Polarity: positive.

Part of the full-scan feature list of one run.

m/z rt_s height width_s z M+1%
346.254 636 1.2e4 1 - -
490.812 636 1.2e4 2 - -
382.752 636 1.1e4 3 - -
689.557 636 1.1e4 2 - -
675.518 636 1.1e4 2 - -
800.626 636 1.1e4 1 - -
628.535 636 1.0e4 3 - -
739.464 636 1.0e4 3 - -
199.950 636 9.6e3 2 - -
384.275 636 9.0e3 2 - -
548.405 636 8.8e3 2 - -
461.800 636 8.4e3 1 - -
473.733 636 8.3e3 3 - -
294.834 636 8.0e3 1 3 73
360.846 636 7.7e3 3 - -
381.741 636 7.6e3 2 2 63
822.639 636 7.2e3 2 - -
423.766 636 6.3e3 2 - -
599.498 636 6.0e3 3 - -
295.164 636 5.8e3 4 - -
862.508 636 5.4e3 2 - -
230.889 637 6.1e4 2 - -
98.961 637 5.3e4 3 - -
184.072 637 5.1e4 2 - -
742.534 637 3.5e4 2 - -
413.788 637 3.0e4 3 2 52
247.891 637 2.9e4 5 - -
627.532 637 2.7e4 3 1 44
100.955 637 2.1e4 3 - -
369.742 637 1.6e4 2 - -
717.589 637 1.4e4 2 - -
472.736 637 1.4e4 2 - -
347.817 637 1.4e4 9 - -
299.888 637 1.3e4 3 1 31
377.739 637 1.1e4 3 - -
396.261 637 8.3e3 2 - -
361.272 637 7.7e3 2 - -
356.732 637 7.4e3 2 - -
420.768 637 6.7e3 2 - -
265.900 637 6.5e3 8 - -
831.694 637 6.1e3 2 - -
549.487 637 6.0e3 3 - -
372.270 637 5.3e4 3 2 45
271.916 637 5.2e4 2 - -
407.754 637 2.4e4 3 2 43
605.553 637 1.3e4 2 1 38
165.986 637 3.7e4 3 - -
163.989 637 2.8e4 2 - -
124.956 637 1.8e4 4 - -
167.985 637 1.1e4 3 - -
173.928 637 7.1e3 11 - -
327.201 637 6.0e3 5 - -
96.961 638 6.0e4 6 - -
943.402 638 1.7e4 1 1 36
126.970 638 1.3e4 3 - -
303.884 638 7.8e3 7 - -
971.424 638 5.7e3 1 - -
230.141 638 4.5e4 3 - -
225.911 638 3.0e4 3 1 17
90.507 638 2.9e4 5 - -
241.884 638 2.9e4 2 - -
369.350 638 2.2e4 4 - -
176.953 638 8.6e3 1 - -
197.916 638 8.3e3 3 - -
254.912 638 6.7e3 2 - -
213.888 638 5.9e3 2 - -
172.957 638 5.1e4 3 - -
131.930 638 3.1e4 3 - -
174.954 638 2.6e4 3 - -
247.167 638 2.1e4 5 - -
133.928 638 1.4e4 3 - -
125.082 638 1.3e4 7 - -
278.891 638 1.3e4 6 - -
91.504 638 1.2e4 6 - -
238.943 638 1.1e4 3 - -
163.097 638 1.0e4 8 - -
99.512 638 9.2e3 6 - -
231.138 638 7.0e3 4 - -
149.082 638 6.9e3 5 - -
127.967 638 6.9e3 4 - -
108.961 638 6.1e3 6 - -
201.975 638 5.8e3 3 - -
124.087 639 6.2e4 5 - -
142.976 639 4.8e4 9 - -
169.977 639 3.0e4 25 - -
111.983 639 1.8e4 14 - -
115.963 639 1.7e4 6 - -
68.993 639 1.2e4 17 - -
165.112 639 1.0e4 5 - -
272.933 639 8.1e3 3 - -
156.984 639 7.3e3 6 - -
237.862 639 6.6e3 2 - -
117.958 639 6.3e3 6 - -
160.987 639 5.4e3 5 - -
184.002 639 1.9e4 10 - -
186.957 639 9.5e3 5 - -
89.507 639 4.6e4 18 - -
258.887 639 1.4e4 9 - -
61.008 639 9.9e3 9 - -
98.512 639 8.2e3 22 - -
231.907 639 6.8e3 3 - -
81.520 640 3.0e4 7 - -
247.894 640 2.0e4 3 - -
275.888 640 1.5e4 10 - -
118.065 640 1.3e4 11 1 10
239.966 641 1.6e4 8 - -
149.956 641 7.4e3 7 - -
219.899 641 3.1e4 10 - -
392.815 641 1.2e4 7 - -
123.040 642 1.6e4 14 - -
176.971 642 7.9e3 19 - -
82.014 642 7.8e3 13 - -
167.013 642 2.2e4 18 - -
236.939 642 1.0e4 33 - -
297.875 642 9.4e3 12 - -
112.955 643 2.5e4 13 - -
272.933 643 7.8e3 7 - -
156.041 643 7.3e3 11 - -
237.907 643 6.5e3 6 - -
208.943 644 3.2e4 16 - -
171.992 644 1.5e4 19 - -
148.976 644 6.0e3 17 - -
159.967 645 1.0e4 7 - -
279.092 646 7.2e3 31 - -
302.927 648 7.1e3 19 - -
261.898 649 5.4e3 7 - -
259.892 650 5.7e3 3 - -
218.974 650 1.3e4 17 - -
276.895 653 1.0e4 34 - -
259.892 653 8.2e3 2 - -
261.895 653 5.7e3 3 - -
318.898 654 9.4e3 23 - -
258.887 654 1.1e4 24 - -
234.946 656 7.7e3 7 - -
323.878 656 5.9e3 32 - -
111.970 657 1.2e4 6 - -
259.892 657 9.6e3 3 - -
334.871 658 6.7e3 21 - -
259.895 659 8.7e3 5 - -
88.952 660 1.7e4 1 - -
198.940 660 1.4e4 2 - -
131.085 660 1.0e4 1 - -
100.111 660 9.6e3 2 - -
350.832 660 6.7e3 1 - -
220.873 660 6.7e3 2 - -
280.095 660 6.1e3 2 - -
77.037 660 6.1e3 2 - -
182.985 660 4.3e4 28 - -
287.888 660 2.1e4 25 - -
200.995 660 1.2e4 36 - -
307.905 660 5.6e3 29 - -
145.955 661 5.7e3 32 - -
260.922 662 5.6e3 3 - -
234.943 663 6.1e3 4 - -
219.896 664 5.9e3 20 - -
255.938 664 1.1e4 4 - -
142.079 665 1.1e4 23 - -
305.900 667 5.5e3 29 - -
142.971 668 1.3e4 11 - -
259.895 668 6.4e3 2 - -
234.946 668 5.6e3 4 - -
255.942 670 9.5e3 4 - -
142.974 674 1.1e4 4 - -
218.151 676 1.1e4 23 - -
255.942 676 9.4e3 13 - -
218.974 680 5.4e3 8 - -
236.939 682 7.4e3 2 - -
236.942 687 6.6e3 2 - -
236.939 689 6.7e3 3 - -
316.055 690 3.7e4 1 - -
241.981 690 3.6e4 3 - -
88.953 690 2.7e4 2 - -
77.038 690 1.9e4 1 - -
198.940 690 1.7e4 2 - -
188.920 690 1.5e4 3 - -
88.022 690 1.3e4 1 - -
100.111 690 1.2e4 2 - -
220.875 690 1.1e4 2 - -
231.907 690 9.2e3 6 - -
236.939 695 6.2e3 4 - -
236.939 700 5.8e3 3 - -
236.939 706 6.0e3 10 - -
273.955 708 1.3e4 4 - -
271.913 712 5.9e3 3 - -
236.936 712 6.0e3 3 - -
158.026 714 2.7e4 80 - -
257.975 717 5.8e3 17 - -
